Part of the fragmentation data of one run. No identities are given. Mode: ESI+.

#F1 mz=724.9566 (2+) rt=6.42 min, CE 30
|M/Z|abundance|
|:-:|:-:|
|306.2784|14.3|
|307.2627|64.2|
|393.2055|16.0|
|437.2357|24.5|
|481.2612|18.8|
|495.2693|20.5|
|496.2708|30.9|
|551.3284|17.5|
|552.3321|57.0|
|552.5358|18.5|
|608.3958|50.8|
|664.4545|14.5|
|1125.6251|100.0|
|1126.6300|34.8|
|1169.6520|67.1|
|1170.6512|28.8|
|1431.8903|22.1|
|1432.8864|16.5|

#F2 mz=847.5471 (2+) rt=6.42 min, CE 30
|M/Z|abundance|
|:-:|:-:|
|177.1120|13.8|
|184.0731|8.0|
|264.2689|15.1|
|265.2536|6.2|
|282.2790|47.8|
|283.2824|10.6|
|300.2891|17.4|
|307.2630|62.2|
|308.2658|10.0|
|309.2772|7.6|
|310.3109|15.2|
|384.3825|6.5|
|648.6276|21.2|
|649.6312|16.0|
|666.6390|100.0|
|667.6429|84.7|
|685.4327|5.6|
|765.4564|6.7|

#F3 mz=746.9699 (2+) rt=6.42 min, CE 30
|M/Z|abundance|
|:-:|:-:|
|184.0731|100.0|
|299.2579|9.2|
|305.1561|6.1|
|307.2626|34.8|
|308.2656|8.5|
|349.1833|6.2|
|393.2096|7.1|
|437.2344|9.5|
|481.2624|11.8|
|525.2886|7.4|
|606.5547|7.5|
|1169.6495|49.2|
|1170.6520|26.4|
|1171.6511|8.3|
|1213.6765|26.6|
|1214.6797|15.3|
|1475.9158|8.9|
|1476.9141|7.8|

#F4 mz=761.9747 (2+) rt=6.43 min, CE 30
|M/Z|abundance|
|:-:|:-:|
|184.0732|94.1|
|185.0769|7.9|
|307.2630|57.3|
|308.2657|9.0|
|309.2789|10.2|
|393.2081|8.6|
|437.2350|12.1|
|481.2614|11.6|
|551.3286|11.8|
|607.3908|9.1|
|1199.6614|100.0|
|1200.6614|38.0|
|1243.6876|53.9|
|1244.6879|23.1|
|1285.7920|8.9|
|1329.8137|8.3|
|1505.9114|16.6|
|1506.9229|10.2|

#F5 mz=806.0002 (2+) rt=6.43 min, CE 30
|M/Z|abundance|
|:-:|:-:|
|177.1114|11.0|
|184.0731|25.4|
|307.2630|60.6|
|308.2659|11.5|
|309.2782|20.5|
|393.2085|11.0|
|437.2363|13.2|
|481.2600|11.1|
|525.2866|13.2|
|743.4939|13.5|
|1287.7126|100.0|
|1288.7178|43.5|
|1331.7385|43.9|
|1332.7393|23.3|
|1373.8357|11.3|
|1417.8700|11.5|
|1564.9675|12.8|
|1593.9779|10.4|

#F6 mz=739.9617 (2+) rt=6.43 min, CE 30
|M/Z|abundance|
|:-:|:-:|
|305.1587|7.8|
|306.2791|11.7|
|307.2630|56.6|
|308.2658|10.6|
|309.2787|13.2|
|393.2086|9.9|
|433.2331|10.7|
|437.2372|12.0|
|481.2631|10.6|
|1155.6332|100.0|
|1156.6366|42.7|
|1199.6613|72.7|
|1200.6635|27.3|
|1241.7567|8.1|
|1285.7819|9.9|
|1329.8137|9.3|
|1461.8898|19.7|
|1462.8872|10.4|

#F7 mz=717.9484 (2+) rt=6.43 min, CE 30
|M/Z|abundance|
|:-:|:-:|
|184.0738|12.8|
|195.0022|7.9|
|282.2794|16.8|
|306.2786|26.0|
|307.2665|41.0|
|308.2983|27.1|
|309.2794|13.0|
|393.2069|7.4|
|437.2355|10.7|
|481.2636|8.9|
|1111.6088|100.0|
|1112.6116|38.4|
|1155.6339|64.8|
|1156.6339|30.0|
|1241.7646|8.5|
|1285.7881|7.8|
|1417.8649|21.2|
|1418.8604|15.7|

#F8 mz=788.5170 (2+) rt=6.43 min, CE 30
|M/Z|abundance|
|:-:|:-:|
|177.1120|8.9|
|184.0732|100.0|
|185.0764|5.2|
|307.2628|28.3|
|308.2656|4.5|

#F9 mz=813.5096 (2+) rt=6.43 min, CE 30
|M/Z|abundance|
|:-:|:-:|
|184.0732|100.0|
|185.0765|4.4|
|307.2628|18.3|
|349.1826|4.4|
|437.2348|4.5|
|481.2610|6.1|
|525.2897|5.7|
|1301.7290|21.8|
|1302.7361|13.4|
|1303.7343|5.2|
|1345.7587|9.9|
|1346.7582|6.0|

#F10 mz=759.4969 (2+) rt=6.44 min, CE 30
|M/Z|abundance|
|:-:|:-:|
|155.0698|6.6|
|175.0964|4.7|
|177.1118|19.3|
|184.0732|37.3|
|195.1225|5.4|
|199.0962|5.0|
|239.1473|7.2|
|245.2259|5.7|
|283.1751|5.0|
|287.1489|4.0|
|307.2629|100.0|
|308.2656|16.0|
|309.2793|6.6|
|313.2734|30.6|
|314.2766|8.7|
|339.2892|7.5|

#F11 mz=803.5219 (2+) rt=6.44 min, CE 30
|M/Z|abundance|
|:-:|:-:|
|155.0701|5.9|
|175.0966|4.7|
|177.1117|20.9|
|184.0730|16.2|
|195.1229|4.6|
|239.1493|6.0|
|283.1760|5.9|
|289.2520|5.2|
|307.2630|100.0|
|308.2661|11.7|
|309.2785|8.3|
|622.6136|9.8|
|623.6162|6.9|

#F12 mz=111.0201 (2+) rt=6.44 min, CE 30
|M/Z|abundance|
|:-:|:-:|
|69.9937|5.3|
|78.9989|39.8|
|83.9967|11.8|
|88.0042|22.1|
|90.5069|100.0|
|91.0089|5.4|
|91.5045|10.7|
|99.5121|57.1|
|100.5098|5.6|
|111.0201|64.4|
|115.9640|10.7|
|131.5334|6.8|
|133.9745|6.4|
|138.9799|7.9|

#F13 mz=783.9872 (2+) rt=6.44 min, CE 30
|M/Z|abundance|
|:-:|:-:|
|184.0734|26.4|
|305.1564|9.0|
|307.2631|55.1|
|308.2663|12.2|
|309.2783|26.9|
|437.2336|12.7|
|481.2616|13.4|
|699.4671|8.6|
|743.4940|12.3|
|787.5204|11.9|
|1243.6881|100.0|
|1244.6890|40.3|
|1285.7781|9.1|
|1287.7159|45.7|
|1288.7166|23.7|
|1329.8104|9.1|
|1520.9379|10.2|
|1549.9291|10.7|

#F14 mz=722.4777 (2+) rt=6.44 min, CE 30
|M/Z|abundance|
|:-:|:-:|
|155.0707|12.4|
|175.0964|7.8|
|177.1124|27.3|
|184.0735|36.7|
|185.0762|8.9|
|195.1225|9.1|
|199.0963|8.9|
|239.1481|6.8|
|243.1223|8.2|
|307.2632|100.0|
|308.2650|17.1|
|309.2784|17.5|
|321.2781|7.4|
|495.2662|17.3|
|551.3281|33.0|
|607.3920|21.6|
|663.4520|6.9|
|1420.8776|8.0|

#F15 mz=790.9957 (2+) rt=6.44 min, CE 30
|M/Z|abundance|
|:-:|:-:|
|184.0731|74.4|
|185.0763|15.1|
|261.1299|11.8|
|305.1574|14.8|
|307.2628|77.1|
|309.2769|12.6|
|349.1823|11.4|
|437.2351|17.3|
|481.2598|22.1|
|525.2858|19.2|
|605.5493|12.0|
|1257.7028|100.0|
|1258.7002|46.4|
|1301.7307|43.4|
|1302.7324|21.9|
|1343.8195|13.9|
|1563.9591|14.0|
|1564.9430|11.0|

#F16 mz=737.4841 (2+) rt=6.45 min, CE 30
|M/Z|abundance|
|:-:|:-:|
|155.0697|7.8|
|161.1333|4.5|
|175.0961|4.5|
|177.1118|23.0|
|195.1222|5.6|
|239.1479|6.5|
|243.1211|6.5|
|245.2266|4.1|
|263.2366|4.1|
|283.1748|4.2|
|287.1483|5.0|
|289.2526|4.4|
|307.2630|100.0|
|308.2661|16.6|
|309.2779|14.1|
|327.2018|4.2|
|433.2307|4.3|

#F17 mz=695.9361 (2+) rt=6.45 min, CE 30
|M/Z|abundance|
|:-:|:-:|
|262.2520|11.7|
|263.2363|8.5|
|280.2635|15.0|
|282.2791|8.4|
|307.2630|49.7|
|308.2667|8.9|
|309.2782|18.8|
|393.2097|9.4|
|660.6274|7.7|
|678.6379|29.6|
|1067.5828|100.0|
|1068.5844|38.8|
|1111.6093|80.4|
|1112.6128|33.2|
|1197.7422|8.3|
|1241.7574|8.4|
|1373.8400|29.6|
|1374.8381|18.5|

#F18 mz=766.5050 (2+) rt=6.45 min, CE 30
|M/Z|abundance|
|:-:|:-:|
|155.0707|10.5|
|175.0963|6.5|
|177.1122|28.2|
|195.1224|6.5|
|199.0962|6.1|
|239.1498|9.0|
|243.1222|5.2|
|245.2252|4.5|
|264.2689|5.1|
|283.1747|5.8|
|289.2525|5.7|
|307.2631|100.0|
|308.2668|12.0|
|309.2788|10.9|
|321.2815|7.9|
|351.2885|4.7|
|577.5197|5.5|
|665.3186|7.9|

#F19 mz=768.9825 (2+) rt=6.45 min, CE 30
|M/Z|abundance|
|:-:|:-:|
|261.1305|13.0|
|305.1569|11.2|
|307.2629|69.2|
|308.2641|11.1|
|309.2780|14.4|
|349.1847|14.4|
|393.2079|13.3|
|437.2362|19.1|
|481.2614|20.3|
|525.2867|16.7|
|1213.6768|100.0|
|1214.6730|39.3|
|1257.7025|52.8|
|1258.7072|25.8|
|1299.7986|12.1|
|1343.8230|13.9|
|1519.9370|15.9|
|1520.9265|12.3|

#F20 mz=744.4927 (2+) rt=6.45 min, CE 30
|M/Z|abundance|
|:-:|:-:|
|155.0703|5.1|
|175.0964|5.0|
|177.1120|18.4|
|184.0732|100.0|
|195.1216|6.2|
|239.1490|4.6|
|243.1226|5.3|
|245.2263|4.4|
|306.2781|7.6|
|307.2620|59.2|
|308.2617|5.8|
|308.2943|10.6|
|309.2740|7.3|
|603.5355|10.9|

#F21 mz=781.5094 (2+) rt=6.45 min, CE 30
|M/Z|abundance|
|:-:|:-:|
|155.0701|6.2|
|175.0957|5.4|
|177.1121|20.5|
|195.1220|5.6|
|199.0966|4.8|
|239.1485|5.4|
|283.1748|5.2|
|287.1495|4.8|
|289.2531|4.8|
|307.2630|100.0|
|308.2666|14.4|
|309.2785|25.5|
|552.3320|4.3|
|608.3940|4.0|

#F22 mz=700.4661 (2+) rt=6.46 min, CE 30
|M/Z|abundance|
|:-:|:-:|
|155.0704|15.7|
|177.1120|28.6|
|195.1230|10.4|
|199.0966|10.2|
|243.1226|8.7|
|263.2368|7.7|
|264.2684|12.7|
|282.2791|32.0|
|306.2783|9.0|
|307.2627|100.0|
|308.3019|14.0|
|309.2780|17.7|
|311.2942|11.7|
|321.2794|8.3|
|331.1738|8.0|
|664.6279|10.7|
|681.6613|18.5|
|682.6375|12.6|

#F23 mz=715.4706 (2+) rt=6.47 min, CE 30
|M/Z|abundance|
|:-:|:-:|
|155.0701|7.6|
|161.1325|6.0|
|175.0971|5.1|
|177.1120|22.9|
|195.1229|6.1|
|199.0969|4.9|
|239.1490|7.0|
|243.1228|7.1|
|245.2268|6.0|
|263.2392|4.7|
|287.1506|5.6|
|306.2801|14.4|
|307.2630|100.0|
|308.2663|16.5|
|309.2782|10.3|
|339.2892|14.9|
|340.2955|4.6|
|433.2330|7.6|

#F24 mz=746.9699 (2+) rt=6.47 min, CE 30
|M/Z|abundance|
|:-:|:-:|
|184.0732|100.0|
|185.0767|8.7|
|299.2566|8.7|
|307.2630|36.2|
|309.2784|10.0|
|349.1839|7.4|
|393.2097|8.7|
|437.2350|11.2|
|481.2617|8.6|
|525.2898|7.8|
|606.5512|7.4|
|1169.6490|49.2|
|1170.6488|28.4|
|1171.6406|8.2|
|1213.6769|27.4|
|1214.6733|15.6|
|1475.9138|11.5|
|1476.9229|8.6|

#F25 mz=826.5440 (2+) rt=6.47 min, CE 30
|M/Z|abundance|
|:-:|:-:|
|155.0702|5.8|
|165.1133|4.8|
|175.0960|6.4|
|177.1121|28.0|
|184.0733|33.8|
|239.1485|4.9|
|243.1226|4.5|
|262.2523|25.1|
|264.2686|5.7|
|307.2631|41.6|
|308.2653|12.9|
|309.2787|100.0|
|310.2826|11.9|
|566.5488|10.8|
|628.6025|8.3|
|742.4396|6.6|
|1345.7476|7.2|
|1607.9701|13.9|

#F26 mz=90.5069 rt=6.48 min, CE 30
|M/Z|abundance|
|:-:|:-:|
|44.0495|100.0|
|72.0809|4.9|

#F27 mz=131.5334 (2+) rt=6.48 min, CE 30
|M/Z|abundance|
|:-:|:-:|
|78.9989|8.7|
|86.0964|32.2|
|88.0042|11.8|
|90.5069|63.4|
|91.0088|4.2|
|91.5046|7.8|
|99.5121|49.7|
|100.5098|6.5|
|111.0201|100.0|
|111.5218|8.5|
|112.0178|11.6|
|131.5334|13.2|

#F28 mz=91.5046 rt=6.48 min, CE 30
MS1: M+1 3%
|M/Z|abundance|
|:-:|:-:|
|45.0529|100.0|
|74.9142|70.9|
|80.4170|61.2|

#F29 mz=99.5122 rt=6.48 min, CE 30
|M/Z|abundance|
|:-:|:-:|
|48.0768|39.6|
|54.0547|42.3|
|58.0289|86.1|
|69.0335|100.0|
|83.0855|41.8|

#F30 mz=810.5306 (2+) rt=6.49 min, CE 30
|M/Z|abundance|
|:-:|:-:|
|155.0701|9.9|
|175.0968|6.8|
|177.1119|27.1|
|184.0731|91.1|
|195.1224|9.2|
|199.0963|6.5|
|239.1491|8.0|
|243.1223|6.7|
|245.2264|7.2|
|262.2515|10.3|
|264.2687|50.3|
|282.2805|6.4|
|289.2521|6.8|
|307.2630|100.0|
|308.2661|15.3|
|309.2773|15.9|
|321.2773|10.6|
|630.6167|8.3|

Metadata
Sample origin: Lacticaseibacillus casei
Instrument: Thermo Orbitrap Exploris 120
Sample: medium: MRS; treatment: hydrogen peroxide oxidative stress; material: bacterial cells; method: positive ion mode, reversed phase; genotype: evolved strain; time: 2 hours; dose: 1.5 mM
Data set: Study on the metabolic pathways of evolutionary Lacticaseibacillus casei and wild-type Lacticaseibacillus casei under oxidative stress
